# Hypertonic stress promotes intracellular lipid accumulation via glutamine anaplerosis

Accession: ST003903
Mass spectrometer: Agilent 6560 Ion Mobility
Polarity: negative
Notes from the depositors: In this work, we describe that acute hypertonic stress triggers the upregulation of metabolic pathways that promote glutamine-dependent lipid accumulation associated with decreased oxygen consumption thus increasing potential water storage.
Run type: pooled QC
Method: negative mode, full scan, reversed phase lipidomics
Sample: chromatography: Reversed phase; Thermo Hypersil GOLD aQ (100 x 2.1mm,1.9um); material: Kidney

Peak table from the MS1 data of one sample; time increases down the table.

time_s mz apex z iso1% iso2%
827 1610.1883 9.0e3 - - -
827 837.6056 8.0e3 - - -
827 791.7157 7.8e3 - - -
828 1119.7513 8.8e3 - - -
829 826.5921 2.3e4 - - -
829 1165.7569 1.9e4 1 83 -
829 1433.0996 1.6e4 1 54 -
830 1480.1092 2.6e4 1 85 -
830 1458.1129 1.1e4 1 93 -
830 763.6873 1.1e4 - - -
830 1424.0482 1.1e4 1 86 -
830 1191.7730 1.0e4 1 77 -
830 833.7332 7.8e3 - - -
831 1516.1026 2.4e4 1 89 57
831 903.5975 2.0e4 1 56 -
831 862.5654 1.3e4 - - -
831 852.6126 1.0e4 - - -
831 758.5631 1.0e4 - - -
831 906.6181 8.9e3 - - -
832 1501.1383 2.1e4 1 62 -
832 679.6230 1.3e4 1 46 -
832 886.5790 1.2e4 - - -
832 631.6037 1.0e4 - - -
832 715.5402 9.4e3 - - -
832 1468.1030 8.2e3 1 88 -
833 876.6052 2.5e4 1 40 -
833 719.6563 1.2e4 - - -
833 624.5575 9.7e3 - - -
833 835.7380 8.7e3 - - -
836 1506.1316 2.3e4 1 97 -
836 1558.1426 2.0e4 1 114 -
836 1457.1092 1.3e4 - - -
836 1610.1977 9.5e3 1 93 -
836 1477.1241 8.3e3 - - -
837 1406.0887 2.2e4 1 66 -
837 1420.1066 2.0e4 1 78 -
837 564.5371 2.0e4 1 54 -
837 705.6715 2.0e4 1 39 -
837 892.6427 1.8e4 1 49 -
837 1493.0957 1.5e4 - - -
837 662.5748 1.4e4 1 59 -
837 1281.0865 8.6e3 - - -
837 1320.0841 8.3e3 1 94 -
838 1540.1536 1.9e4 - - -
838 901.6170 1.4e4 1 54 -
839 759.5647 9.3e3 - - -
840 854.6248 2.1e4 1 62 -
840 1422.1215 1.7e4 1 77 -
840 635.6247 1.5e4 1 41 -
841 1586.2009 1.9e4 1 90 -
841 313.0782 1.8e4 - - -
841 165.0389 1.6e4 - - -
841 1487.5337 1.3e4 2 133 -
841 1628.2108 1.1e4 1 94 -
841 1612.2104 9.0e3 1 81 -
842 1550.1586 1.8e4 1 85 -
842 1475.0343 9.5e3 - - -
842 1342.1204 9.2e3 1 82 -
843 1579.1767 1.1e4 - - -
844 1605.1915 1.6e4 1 53 -
845 1481.1538 1.9e4 1 102 66
845 865.5920 1.3e4 - - -
846 731.6313 9.8e3 - - -
846 1469.1356 8.8e3 - - -
847 884.6047 2.5e4 1 55 23
847 735.6867 1.7e4 1 49 -
848 757.5840 1.0e4 - - -
849 718.5392 2.6e4 1 43 -
849 1461.1320 2.4e4 1 106 65
849 1487.1496 1.9e4 1 135 95
850 813.6063 2.3e4 - - -
850 1296.0813 1.4e4 1 80 -
850 1504.1516 1.1e4 1 86 -
850 722.6734 1.0e4 - - -
850 1530.1512 9.2e3 1 80 -
850 1556.1537 8.8e3 1 95 -
851 647.6331 1.6e4 1 51 -
851 1513.1070 1.4e4 - - -
853 1588.2184 1.4e4 1 94 -
854 1600.1507 1.3e4 1 87 -
854 1507.1480 1.2e4 - - -
855 1630.2327 2.5e4 1 89 53
855 1628.2149 1.0e4 1 89 -
855 1503.1526 8.0e3 - - -
859 1688.2008 2.2e4 1 96 51
860 1412.1625 7.9e3 1 99 -
861 578.5518 1.9e4 1 53 -
861 850.5995 1.8e4 - - -
861 862.6325 9.4e3 - - -
862 1452.8927 2.4e4 1 83 42
862 1529.1819 8.6e3 1 103 -
862 820.5493 8.0e3 - - -
863 968.5819 8.7e3 - - -
863 1555.1984 8.5e3 - - -
863 876.6183 8.4e3 - - -
864 761.7031 2.6e4 1 55 -
864 649.6449 1.5e4 1 51 -
864 839.6193 9.3e3 - - -
864 1575.2246 8.7e3 - - -
865 838.5656 1.4e4 1 55 -
865 1601.2374 8.6e3 1 98 -
865 851.6013 8.5e3 - - -
866 871.6197 2.4e4 1 59 -
866 923.6472 1.6e4 1 62 -
866 848.5910 8.6e3 - - -
867 897.6316 1.9e4 1 52 -
867 1672.2406 1.4e4 1 99 54
867 622.5809 1.3e4 - - -
867 1656.2487 9.6e3 1 109 -
867 848.7752 8.4e3 - - -
868 877.6145 1.5e4 - - -
868 1584.1914 1.4e4 1 98 -
868 775.5835 1.3e4 - - -
868 705.6692 8.7e3 - - -
869 864.5742 1.1e4 - - -
869 911.6313 1.0e4 - - -
869 729.0434 7.9e3 - - -
869 765.6978 7.8e3 - - -
870 801.6105 1.3e4 - - -
870 726.6252 9.9e3 - - -
870 343.0034 8.1e3 - - -
870 815.0537 7.9e3 - - -
870 793.0561 7.7e3 - - -
871 815.5650 1.8e4 - - -
871 661.6470 1.3e4 - - -
871 835.7442 1.1e4 - - -
871 747.6870 1.1e4 - - -
871 779.7078 9.0e3 - - -
871 176.9981 8.1e3 - - -
872 493.4992 1.0e4 - - -
872 331.0024 9.8e3 - - -
872 387.0128 9.6e3 - - -
872 501.0228 9.0e3 - - -
872 485.0172 8.0e3 - - -
873 165.0406 2.2e4 - - -
873 731.6916 2.0e4 1 55 -
873 242.9885 9.5e3 - - -
873 952.6269 8.7e3 - - -
873 297.0005 8.3e3 - - -
874 787.5328 1.1e4 - - -
874 287.0005 1.1e4 - - -
874 451.0170 9.3e3 - - -
874 317.0005 9.3e3 - - -
874 878.6169 8.9e3 - - -
875 691.0374 9.7e3 - - -
875 565.5204 9.6e3 - - -
875 276.9967 8.8e3 - - -
875 273.0099 8.4e3 - - -
875 679.6242 8.3e3 - - -
875 731.0401 8.2e3 - - -
875 274.9973 7.9e3 - - -
876 703.5474 1.5e4 - - -
876 820.6103 1.4e4 1 62 -
876 247.0003 9.2e3 - - -
876 329.0048 8.9e3 - - -
876 707.0447 8.2e3 - - -
877 903.6319 1.9e4 1 56 -
877 1526.1808 1.1e4 1 99 -
877 543.0263 9.1e3 - - -
877 441.0148 8.8e3 - - -
877 1500.1649 8.7e3 - - -
878 1458.1250 2.5e4 1 100 -
878 774.5638 1.8e4 - - -
878 775.7226 1.3e4 - - -
878 549.5249 1.2e4 - - -
878 1474.1494 1.0e4 1 87 -
878 757.0435 9.4e3 - - -
878 379.0093 8.5e3 - - -
880 1484.1396 2.1e4 1 90 103
880 1544.1846 1.4e4 - - -
880 1492.9239 1.3e4 1 96 -
880 665.0368 9.5e3 - - -
880 891.7930 7.7e3 - - -
881 1460.1362 1.8e4 1 85 81
881 692.6618 1.5e4 - - -
881 821.7522 1.4e4 1 61 -
881 591.5717 1.4e4 - - -
881 877.7838 1.2e4 - - -
881 1510.1537 1.2e4 1 106 -
881 343.0065 8.5e3 - - -
882 592.5700 2.4e4 1 51 -
882 1534.8952 1.7e4 1 97 -
882 655.5627 9.8e3 - - -
882 806.7360 9.0e3 - - -
882 773.7366 8.5e3 - - -
882 264.9962 8.0e3 - - -
883 618.5832 1.5e4 - - -
883 1545.1853 9.0e3 - - -
883 893.7824 8.7e3 - - -
884 1016.7253 1.8e4 1 74 -
884 507.5132 1.3e4 - - -
884 1519.1727 1.0e4 - - -
885 673.6503 1.8e4 - - -
885 1135.7189 1.4e4 1 68 -
885 155.0714 8.7e3 - - -
886 721.6702 2.1e4 1 54 -
886 990.7093 2.1e4 1 61 -
887 747.7175 2.6e4 1 49 -
887 919.6283 2.0e4 1 60 -
887 305.0017 9.0e3 - - -
888 875.6836 1.5e4 - - -
888 693.6698 1.4e4 - - -
888 1514.1835 1.1e4 - - -
888 817.7599 1.0e4 - - -
889 823.6007 2.1e4 - - -
889 850.6051 1.1e4 - - -
889 815.0519 1.1e4 - - -
889 1161.7346 1.0e4 - - -
889 775.5670 9.7e3 - - -
889 945.6439 9.7e3 - - -
889 951.0616 7.9e3 - - -
890 242.9877 1.2e4 - - -
890 451.0154 1.1e4 - - -
890 874.6429 1.1e4 - - -
890 244.9862 1.0e4 - - -
890 841.0520 9.5e3 - - -
890 943.0588 8.9e3 - - -
891 429.0160 1.1e4 - - -
891 353.0090 9.4e3 - - -
891 947.0613 8.2e3 - - -
892 910.6452 2.3e4 - - -
892 911.6511 2.3e4 - - -
892 511.0231 1.2e4 - - -
892 347.0076 1.0e4 - - -
892 927.0589 8.5e3 - - -
892 973.0617 8.2e3 - - -
892 969.0607 7.7e3 - - -
893 409.0114 9.4e3 - - -
893 863.0553 9.0e3 - - -
893 925.0605 8.9e3 - - -
893 993.0643 7.7e3 - - -
894 383.0112 1.4e4 - - -
894 1207.8037 1.3e4 - - -
894 289.0074 1.2e4 - - -
894 401.0107 1.2e4 - - -
894 785.0483 1.1e4 - - -
894 224.9985 1.1e4 - - -
894 257.0034 1.0e4 - - -
894 897.0583 9.9e3 - - -
894 885.0565 9.4e3 - - -
895 597.0301 1.3e4 - - -
895 254.9879 1.0e4 - - -
895 521.0227 1.0e4 - - -
895 949.0618 9.0e3 - - -
895 844.9475 8.5e3 - - -
895 180.9906 8.1e3 - - -
896 808.6635 2.1e4 1 57 -
896 579.5355 1.2e4 - - -
896 640.5893 1.2e4 - - -
896 859.7770 1.1e4 - - -
896 325.0015 1.1e4 - - -
896 337.0092 1.0e4 - - -
896 845.0537 9.5e3 - - -
896 933.8216 9.3e3 - - -
896 955.0615 8.7e3 - - -
896 957.0629 7.9e3 - - -
897 866.5916 2.6e4 1 47 -
897 896.6477 2.3e4 1 56 50
897 922.6598 2.0e4 1 58 -
897 863.7768 1.3e4 - - -
897 735.6945 1.3e4 - - -
897 395.0097 1.3e4 - - -
897 919.8210 1.2e4 - - -
897 389.0102 1.1e4 - - -
897 247.0002 1.1e4 - - -
897 565.5543 1.1e4 - - -
897 757.0445 1.1e4 - - -
897 365.0117 1.1e4 - - -
897 861.0537 9.4e3 - - -
897 887.0564 9.2e3 - - -
897 895.0566 8.9e3 - - -
897 827.0517 8.8e3 - - -
897 929.0604 8.7e3 - - -
897 931.0614 8.4e3 - - -
897 865.7806 8.1e3 - - -
898 807.7431 1.7e4 - - -
898 759.7218 1.2e4 - - -
898 367.0079 1.2e4 - - -
898 264.9914 1.1e4 - - -
898 295.0010 1.1e4 - - -
898 831.7704 1.1e4 - - -
898 285.0004 1.1e4 - - -
898 783.0475 1.1e4 - - -
898 819.0504 1.0e4 - - -
898 192.9908 1.0e4 - - -
898 303.0021 9.8e3 - - -
898 835.7551 9.3e3 - - -
898 917.0592 9.1e3 - - -
898 963.8511 9.1e3 - - -
898 891.8021 8.7e3 - - -
898 923.0592 8.7e3 - - -
898 947.8492 8.6e3 - - -
898 951.0619 8.5e3 - - -
898 945.0604 8.4e3 - - -
898 909.0593 8.2e3 - - -
899 847.7796 1.7e4 1 60 -
899 789.7332 1.7e4 1 64 -
899 286.9987 1.5e4 - - -
899 474.2857 1.4e4 - - -
899 433.0137 1.4e4 - - -
899 317.0041 1.2e4 - - -
899 301.0045 1.2e4 - - -
899 905.8134 1.1e4 - - -
899 457.0164 1.1e4 - - -
899 667.0377 1.1e4 - - -
899 737.0436 1.1e4 - - -
899 875.7907 1.1e4 - - -
899 1144.9285 1.1e4 - - -
899 820.7467 1.0e4 - - -
899 793.0474 1.0e4 - - -
899 917.8202 9.6e3 - - -
899 271.1909 9.5e3 - - -
899 937.0611 9.0e3 - - -
899 919.0561 9.0e3 - - -
899 911.0593 9.0e3 - - -
899 933.0606 8.9e3 - - -
899 979.0630 8.5e3 - - -
899 939.0604 8.4e3 - - -
899 969.0646 8.0e3 - - -
900 861.7832 1.6e4 1 59 -
900 269.0015 1.5e4 - - -
900 299.0017 1.3e4 - - -
900 1194.9238 1.2e4 - - -
900 693.0385 1.2e4 - - -
900 411.0120 1.1e4 - - -
900 461.0181 1.1e4 - - -
900 759.0440 1.1e4 - - -
900 274.9996 1.1e4 - - -
900 231.0041 1.0e4 - - -
900 353.0074 9.9e3 - - -
900 975.0661 9.6e3 - - -
900 266.9992 9.5e3 - - -
900 311.1694 9.4e3 - - -
900 315.0048 9.3e3 - - -
900 877.0562 8.9e3 - - -
901 689.6801 2.5e4 1 55 -
901 313.0783 2.2e4 - - -
901 242.9912 1.3e4 - - -
901 313.0068 1.2e4 - - -
901 475.0195 1.1e4 - - -
901 821.0509 1.0e4 - - -
901 867.0561 9.7e3 - - -
901 859.0545 9.6e3 - - -
901 845.7682 9.1e3 - - -
901 953.0623 8.9e3 - - -
902 936.6682 2.3e4 1 57 -
902 236.9971 1.4e4 - - -
902 433.0161 1.3e4 - - -
902 617.0316 1.2e4 - - -
902 637.0341 1.1e4 - - -
902 491.0197 1.1e4 - - -
902 343.0062 1.0e4 - - -
902 329.0049 1.0e4 - - -
902 947.0617 8.8e3 - - -
903 379.0085 1.2e4 - - -
903 385.0107 1.0e4 - - -
903 292.9984 8.7e3 - - -
903 219.0044 7.8e3 - - -
904 230.9879 1.3e4 - - -
904 241.0079 1.1e4 - - -
904 263.0051 9.6e3 - - -
904 327.0031 8.9e3 - - -
905 770.6065 2.4e4 1 50 -
905 244.9951 1.1e4 - - -
905 216.9927 9.1e3 - - -
905 297.0002 8.2e3 - - -
906 808.6117 1.7e4 1 73 53
907 1566.2376 2.3e4 1 88 47
908 1618.2724 2.5e4 1 103 51
909 624.5934 1.6e4 - - -
909 836.6237 1.3e4 - - -
909 954.6380 1.2e4 - - -
909 890.8209 8.5e3 - - -
910 691.6859 1.7e4 1 50 -
910 1660.2913 1.6e4 1 97 52
911 1634.2909 2.3e4 1 76 42
911 891.8087 8.0e3 - - -
912 928.6278 2.4e4 1 51 -
912 874.6699 2.3e4 - - -
912 779.5977 7.7e3 - - -
913 848.6509 2.6e4 1 57 -
913 889.8269 1.4e4 - - -
914 728.6416 1.7e4 - - -
914 1579.2682 1.2e4 1 85 -
914 914.6709 1.0e4 - - -
914 823.6349 7.8e3 - - -
915 1647.3193 2.4e4 1 81 50
915 771.6374 2.3e4 - - -
915 1164.7537 1.7e4 - - -
915 812.6164 1.7e4 1 49 -
915 835.6659 1.6e4 - - -
915 773.7386 1.5e4 1 56 -
916 1595.2782 1.3e4 1 115 -
916 535.5457 1.2e4 - - -
916 817.7680 1.1e4 - - -
916 963.8556 8.9e3 - - -
919 1543.2480 2.4e4 1 93 -
920 850.6042 1.6e4 1 53 -
920 1404.2083 1.5e4 1 106 -
922 682.5926 1.5e4 - - -
